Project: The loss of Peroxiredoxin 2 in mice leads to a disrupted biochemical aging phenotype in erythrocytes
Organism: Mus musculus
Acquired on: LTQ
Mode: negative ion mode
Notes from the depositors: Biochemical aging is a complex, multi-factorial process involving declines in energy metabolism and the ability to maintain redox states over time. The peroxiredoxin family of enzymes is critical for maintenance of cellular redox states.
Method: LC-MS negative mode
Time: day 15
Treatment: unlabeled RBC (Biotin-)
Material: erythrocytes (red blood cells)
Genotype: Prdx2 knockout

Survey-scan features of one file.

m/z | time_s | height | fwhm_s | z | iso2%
837.3 | 346 | 4.3e3 | 5 | - | -
565.4 | 346 | 3.7e3 | 3 | - | -
733.7 | 346 | 3.6e3 | 5 | - | -
376.3 | 346 | 2.8e3 | 3 | - | -
377.5 | 346 | 2.6e3 | 5 | - | -
688.8 | 346 | 7.9e3 | 3 | - | -
122.2 | 346 | 6.6e3 | 12 | - | -
724.3 | 346 | 6.5e3 | 4 | - | -
393.4 | 346 | 6.1e3 | 6 | - | -
885.4 | 346 | 4.5e3 | 3 | - | -
170.1 | 346 | 4.2e3 | 9 | - | -
854.3 | 346 | 3.7e3 | 5 | - | -
495.1 | 346 | 3.6e3 | 7 | - | -
642.8 | 346 | 3.0e3 | 4 | - | -
584.1 | 346 | 2.6e3 | 3 | - | -
868.1 | 347 | 8.0e3 | 4 | 1 | -
498.3 | 347 | 8.0e3 | 4 | - | -
358.4 | 347 | 6.5e3 | 4 | - | -
422.2 | 347 | 5.5e3 | 4 | - | -
764.5 | 347 | 5.0e3 | 5 | - | -
302.4 | 347 | 4.8e3 | 3 | - | -
385.4 | 347 | 4.8e3 | 4 | - | -
235.3 | 347 | 4.5e3 | 7 | - | -
354.4 | 347 | 4.3e3 | 5 | - | -
864.2 | 347 | 4.1e3 | 5 | - | -
378.3 | 347 | 3.8e3 | 7 | - | -
390.6 | 347 | 3.5e3 | 11 | - | -
488.4 | 347 | 3.0e3 | 4 | - | -
300.3 | 347 | 1.1e4 | 2 | - | -
708.9 | 347 | 7.7e3 | 4 | - | -
689.7 | 347 | 7.5e3 | 3 | - | -
805.3 | 347 | 7.5e3 | 9 | - | -
510.7 | 347 | 6.7e3 | 3 | - | -
626.7 | 347 | 6.4e3 | 4 | - | -
642.2 | 347 | 5.7e3 | 3 | - | -
328.4 | 347 | 5.7e3 | 6 | - | -
537.4 | 347 | 4.7e3 | 5 | - | -
202.2 | 347 | 4.1e3 | 13 | - | -
743.6 | 347 | 3.4e3 | 7 | - | -
265.3 | 347 | 3.0e3 | 8 | - | -
691.9 | 348 | 1.0e4 | 4 | - | -
466.6 | 348 | 5.0e3 | 3 | - | -
371.3 | 348 | 4.7e3 | 8 | - | -
310.6 | 348 | 4.7e3 | 3 | - | -
653.7 | 348 | 4.6e3 | 4 | - | -
891.7 | 348 | 4.0e3 | 5 | - | -
905.0 | 348 | 3.8e3 | 2 | - | -
715.8 | 348 | 3.6e3 | 6 | - | -
282.5 | 348 | 1.3e4 | 8 | - | -
830.1 | 348 | 1.0e4 | 6 | - | -
178.3 | 348 | 8.5e3 | 9 | - | -
690.6 | 348 | 7.8e3 | 10 | - | -
421.5 | 348 | 7.5e3 | 13 | - | -
240.2 | 348 | 5.7e3 | 2 | - | -
539.7 | 348 | 4.9e3 | 12 | - | -
489.4 | 348 | 4.8e3 | 5 | - | -
274.8 | 348 | 4.1e3 | 3 | - | -
428.5 | 348 | 3.4e3 | 7 | - | -
675.9 | 348 | 2.8e3 | 2 | - | -
729.6 | 348 | 2.0e3 | 4 | - | -
720.8 | 349 | 1.0e4 | 2 | - | -
343.4 | 349 | 9.4e3 | 3 | - | -
696.5 | 349 | 7.4e3 | 5 | - | -
533.8 | 349 | 4.9e3 | 4 | - | -
296.3 | 349 | 3.2e3 | 4 | - | -
263.3 | 349 | 3.0e3 | 3 | - | -
414.1 | 349 | 2.9e3 | 3 | - | -
561.6 | 349 | 1.2e4 | 8 | - | -
697.1 | 349 | 1.0e4 | 2 | - | -
742.5 | 349 | 6.6e3 | 4 | - | -
259.2 | 349 | 5.9e3 | 2 | - | -
570.8 | 349 | 4.6e3 | 4 | - | -
193.1 | 349 | 4.1e3 | 28 | - | -
451.5 | 349 | 4.1e3 | 5 | - | -
905.8 | 349 | 4.0e3 | 5 | 1 | -
483.3 | 349 | 3.8e3 | 3 | - | -
696.1 | 349 | 3.8e3 | 4 | - | -
788.3 | 349 | 3.0e3 | 4 | - | -
573.4 | 349 | 2.4e3 | 4 | - | -
233.2 | 349 | 1.0e4 | 3 | - | -
508.0 | 349 | 9.1e3 | 3 | - | -
463.6 | 349 | 7.1e3 | 3 | - | -
596.3 | 349 | 6.6e3 | 7 | - | -
242.5 | 349 | 6.4e3 | 7 | - | -
509.4 | 349 | 5.4e3 | 3 | - | -
751.4 | 349 | 3.7e3 | 5 | - | -
501.2 | 349 | 3.7e3 | 5 | - | -
763.3 | 349 | 3.4e3 | 4 | - | -
880.1 | 349 | 3.3e3 | 7 | - | -
217.2 | 349 | 3.2e3 | 2 | - | -
366.7 | 349 | 3.1e3 | 3 | - | -
622.6 | 350 | 7.6e3 | 3 | - | -
504.6 | 350 | 7.3e3 | 2 | - | -
890.2 | 350 | 6.7e3 | 4 | - | -
181.1 | 350 | 6.1e3 | 19 | - | -
534.6 | 350 | 4.7e3 | 11 | - | -
440.4 | 350 | 4.0e3 | 5 | - | -
630.3 | 350 | 3.8e3 | 6 | - | -
368.5 | 350 | 3.7e3 | 6 | - | -
196.2 | 350 | 3.6e3 | 6 | - | -
624.9 | 350 | 2.9e3 | 4 | - | -
427.4 | 350 | 2.8e3 | 6 | - | -
328.7 | 350 | 8.1e3 | 6 | - | -
731.4 | 350 | 5.4e3 | 4 | - | -
803.5 | 350 | 5.1e3 | 8 | - | -
872.2 | 350 | 4.9e3 | 6 | - | -
503.4 | 350 | 4.9e3 | 4 | - | -
778.0 | 350 | 4.2e3 | 3 | - | -
908.0 | 350 | 3.6e3 | 6 | - | -
362.7 | 350 | 3.6e3 | 3 | - | -
849.2 | 350 | 3.4e3 | 4 | - | -
371.3 | 350 | 2.9e3 | 5 | - | -
432.4 | 350 | 2.7e3 | 8 | - | -
354.9 | 351 | 8.6e3 | 6 | - | -
816.1 | 351 | 8.5e3 | 3 | - | -
212.1 | 351 | 8.3e3 | 4 | - | -
691.5 | 351 | 8.3e3 | 3 | - | -
694.1 | 351 | 7.9e3 | 3 | - | -
464.6 | 351 | 7.9e3 | 4 | - | -
396.9 | 351 | 5.7e3 | 4 | - | -
709.2 | 351 | 5.7e3 | 6 | - | -
221.2 | 351 | 5.4e3 | 6 | - | -
442.4 | 351 | 5.4e3 | 3 | - | -
209.1 | 351 | 5.1e3 | 17 | - | -
465.3 | 351 | 4.5e3 | 5 | - | -
704.5 | 351 | 2.3e3 | 3 | - | -
398.9 | 351 | 1.1e4 | 3 | - | -
422.7 | 351 | 7.7e3 | 5 | - | -
535.6 | 351 | 5.9e3 | 9 | - | -
732.6 | 351 | 5.1e3 | 9 | - | -
852.3 | 351 | 3.3e3 | 4 | - | -
866.0 | 351 | 3.2e3 | 3 | - | -
287.3 | 351 | 2.8e3 | 4 | - | -
567.6 | 351 | 2.3e3 | 3 | - | -
796.3 | 352 | 9.3e3 | 15 | 1 | -
211.1 | 352 | 8.9e3 | 14 | - | -
153.1 | 352 | 6.3e3 | 8 | - | -
904.6 | 352 | 4.4e3 | 3 | - | -
441.3 | 352 | 4.3e3 | 5 | - | -
736.5 | 352 | 3.1e3 | 6 | - | -
612.9 | 352 | 2.6e3 | 3 | - | -
599.6 | 352 | 2.2e3 | 2 | - | -
823.4 | 352 | 4.7e3 | 3 | 1 | -
629.4 | 352 | 4.4e3 | 9 | - | -
493.4 | 352 | 2.8e3 | 4 | - | -
376.3 | 352 | 2.7e3 | 4 | - | -
357.9 | 352 | 2.6e3 | 5 | - | -
620.0 | 352 | 1.2e4 | 3 | - | -
881.9 | 352 | 1.2e4 | 10 | - | -
420.5 | 352 | 1.1e4 | 18 | - | -
806.2 | 352 | 1.1e4 | 5 | - | -
886.2 | 352 | 9.5e3 | 5 | - | -
889.2 | 352 | 8.9e3 | 3 | - | -
348.5 | 352 | 7.4e3 | 3 | - | -
267.3 | 352 | 5.3e3 | 4 | - | -
431.3 | 352 | 4.5e3 | 3 | - | -
853.3 | 352 | 3.9e3 | 4 | - | -
607.1 | 352 | 3.8e3 | 3 | - | -
605.6 | 352 | 3.6e3 | 3 | - | -
488.9 | 352 | 3.1e3 | 4 | - | -
899.5 | 352 | 2.1e3 | 2 | - | -
336.5 | 353 | 1.0e4 | 4 | - | -
618.5 | 353 | 8.9e3 | 5 | - | -
373.4 | 353 | 7.9e3 | 3 | - | -
636.9 | 353 | 5.5e3 | 6 | - | -
905.4 | 353 | 5.4e3 | 3 | - | -
709.6 | 353 | 5.4e3 | 12 | - | -
380.3 | 353 | 4.5e3 | 8 | - | -
611.7 | 353 | 3.7e3 | 7 | - | -
208.2 | 353 | 3.0e3 | 10 | - | -
609.5 | 353 | 2.8e3 | 6 | - | -
398.3 | 353 | 1.2e4 | 5 | - | -
871.3 | 353 | 9.1e3 | 3 | - | -
174.1 | 353 | 8.4e3 | 17 | - | -
884.0 | 353 | 8.4e3 | 5 | - | -
695.6 | 353 | 7.1e3 | 5 | - | -
723.7 | 353 | 6.8e3 | 4 | - | -
665.7 | 353 | 6.0e3 | 5 | - | -
636.0 | 353 | 5.5e3 | 7 | - | -
453.4 | 353 | 5.3e3 | 4 | 1 | -
289.3 | 353 | 3.2e3 | 5 | - | -
633.6 | 353 | 2.8e3 | 4 | - | -
216.2 | 353 | 2.8e3 | 10 | - | -
489.4 | 353 | 2.1e3 | 4 | - | -
845.4 | 354 | 9.9e3 | 5 | - | -
372.7 | 354 | 9.2e3 | 8 | - | -
481.4 | 354 | 7.4e3 | 3 | - | -
681.6 | 354 | 7.2e3 | 9 | - | -
410.9 | 354 | 7.1e3 | 6 | - | -
412.7 | 354 | 7.0e3 | 9 | - | -
280.5 | 354 | 6.5e3 | 9 | - | -
752.5 | 354 | 4.8e3 | 9 | - | -
554.3 | 354 | 4.6e3 | 6 | - | -
840.2 | 354 | 3.8e3 | 5 | - | -
928.2 | 354 | 2.9e3 | 5 | - | -
523.4 | 354 | 2.7e3 | 4 | - | -
614.4 | 354 | 2.4e3 | 3 | - | -
240.1 | 354 | 1.9e3 | 2 | - | -
505.4 | 354 | 1.2e4 | 3 | - | -
888.2 | 354 | 9.5e3 | 19 | - | -
